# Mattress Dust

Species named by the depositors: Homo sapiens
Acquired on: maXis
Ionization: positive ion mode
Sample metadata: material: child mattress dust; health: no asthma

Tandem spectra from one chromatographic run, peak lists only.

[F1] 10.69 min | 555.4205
peaks = [(553.414, 33), (555.422, 999)]

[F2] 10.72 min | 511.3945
peaks = [(511.394, 999)]

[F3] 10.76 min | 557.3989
peaks = [(555.420, 129), (557.399, 999)]

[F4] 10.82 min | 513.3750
peaks = [(511.391, 118), (513.375, 999)]

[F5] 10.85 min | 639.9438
peaks = [(144.076, 814), (177.110, 999), (221.138, 504), (289.157, 676), (377.204, 693)]

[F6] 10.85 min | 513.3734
peaks = [(511.392, 142), (513.373, 999)]

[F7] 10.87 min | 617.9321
peaks = [(124.079, 283), (133.086, 573), (144.074, 516), (166.089, 453), (177.110, 681), (188.101, 224), (243.115, 232), (333.183, 306), (377.213, 224), (378.214, 218), (613.336, 247), (615.441, 999)]

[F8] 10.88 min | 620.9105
peaks = [(133.086, 82), (144.077, 76), (166.087, 108), (177.111, 105), (513.379, 70), (620.908, 999)]

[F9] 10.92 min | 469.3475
peaks = [(206.138, 52), (469.347, 999)]

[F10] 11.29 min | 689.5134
peaks = [(689.514, 999)]

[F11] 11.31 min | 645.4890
peaks = [(645.489, 999)]

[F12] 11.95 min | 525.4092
peaks = [(525.410, 999)]

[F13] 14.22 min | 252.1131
peaks = [(132.080, 60), (133.088, 161), (134.096, 187), (143.072, 61), (144.078, 80), (145.087, 98), (146.095, 204), (158.094, 99), (159.102, 99), (160.111, 138), (176.142, 999), (177.145, 129), (184.051, 112), (252.113, 916)]
